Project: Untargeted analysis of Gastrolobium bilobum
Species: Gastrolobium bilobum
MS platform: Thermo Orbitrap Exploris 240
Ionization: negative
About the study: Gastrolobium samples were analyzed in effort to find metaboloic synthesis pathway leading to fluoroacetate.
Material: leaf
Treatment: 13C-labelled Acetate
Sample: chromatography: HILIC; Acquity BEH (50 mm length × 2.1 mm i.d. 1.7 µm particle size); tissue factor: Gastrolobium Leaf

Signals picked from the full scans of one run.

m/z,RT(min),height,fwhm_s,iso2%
93.0079,3.31,4.3e5,1,-
68.9958,3.32,1.0e5,1,-
155.8742,3.32,1.0e5,11,-
112.0153,3.32,5.4e4,1,-
240.8708,3.32,6.4e4,11,-
87.0087,3.33,1.1e5,14,-
68.9958,3.34,9.5e4,2,-
343.8935,3.34,5.6e4,4,-
129.9758,3.35,2.3e5,22,-
316.8746,3.36,8.4e4,4,-
93.0079,3.36,4.4e5,2,-
126.9050,3.36,7.6e4,4,-
248.9605,3.36,2.6e5,17,-
68.9958,3.36,9.3e4,1,-
89.0244,3.36,4.7e5,3,-
182.9777,3.36,7.2e4,5,-
227.0542,3.36,6.0e4,4,-
238.9317,3.37,7.7e4,7,-
333.9382,3.37,5.7e4,11,-
265.9507,3.37,5.1e4,6,-
194.9887,3.37,5.1e4,12,-
384.9354,3.37,7.5e4,9,-
100.9335,3.38,2.7e5,2,-
316.9480,3.38,1.5e5,14,-
116.9285,3.39,3.1e5,4,-
247.9600,3.39,9.5e4,24,-
168.9894,3.39,5.4e4,18,-
118.9926,3.39,1.8e5,35,-
102.9568,3.39,1.1e5,14,-
170.8333,3.40,7.4e4,8,-
100.9336,3.40,5.8e5,1,-
197.9632,3.41,3.7e5,26,-
116.9285,3.42,4.1e5,1,-
168.8362,3.42,6.5e4,7,-
104.9538,3.42,5.0e4,7,-
68.9958,3.43,8.9e4,4,-
119.9470,3.43,1.0e5,12,-
99.9258,3.45,1.1e5,15,-
195.9058,3.45,7.0e4,4,-
171.9469,3.45,1.6e5,7,-
116.9285,3.46,6.5e5,2,-
194.9058,3.46,3.5e5,9,-
214.8799,3.46,8.7e4,7,-
98.9392,3.47,1.3e5,2,-
215.8767,3.47,1.2e5,9,-
129.9364,3.47,1.6e5,16,-
223.9086,3.47,6.7e4,8,-
68.9957,3.47,7.2e4,2,-
273.8912,3.48,5.9e4,6,-
252.9034,3.48,5.1e4,7,-
75.0087,3.49,1.0e5,10,-
367.9065,3.49,8.4e4,6,-
330.8990,3.49,5.3e4,1,-
328.9038,3.49,1.2e5,10,-
213.8798,3.49,3.1e5,10,-
174.8871,3.50,5.1e4,10,-
193.0718,3.51,5.1e4,3,-
177.9031,3.51,1.1e5,10,-
184.9159,3.51,8.4e4,9,-
396.8914,3.51,6.0e4,13,-
93.0079,3.51,4.0e5,1,-
101.9337,3.52,5.1e5,3,-
145.9236,3.52,5.0e5,4,-
167.8367,3.52,3.1e5,11,-
227.0570,3.53,5.5e4,7,-
101.9337,3.53,5.3e5,1,-
169.8340,3.53,3.7e5,11,-
145.9236,3.54,5.4e5,1,-
171.8315,3.54,1.8e5,12,-
68.0016,3.54,1.2e5,1,-
98.9391,3.54,2.8e5,4,-
101.9337,3.55,6.2e5,1,-
201.9061,3.55,2.3e5,10,-
173.8288,3.55,5.8e4,8,-
227.0549,3.55,5.3e4,2,-
185.9112,3.55,6.8e4,9,-
216.8805,3.56,1.6e5,6,-
256.8463,3.56,8.8e4,6,-
119.9075,3.56,6.0e4,2,-
189.8615,3.56,6.3e4,7,-
191.8580,3.56,5.5e4,5,-
218.8765,3.56,1.0e5,7,-
68.9958,3.57,6.2e4,2,-
315.8335,3.57,6.1e4,7,-
277.9065,3.57,5.8e4,11,-
117.9287,3.58,1.6e5,6,-
199.8050,3.58,9.9e4,7,-
218.8488,3.60,5.8e4,1,-
227.0583,3.60,5.4e4,1,-
284.8410,3.61,6.7e4,9,-
182.9002,3.61,5.7e4,10,-
218.8539,3.61,9.1e4,12,-
213.9113,3.63,5.4e4,4,-
68.0016,3.64,1.3e5,1,-
68.9958,3.65,7.0e4,2,-
130.9397,3.70,7.1e4,5,-
68.9958,3.74,6.9e4,4,-
227.0568,3.74,6.2e4,3,-
119.9075,3.77,7.9e4,7,-
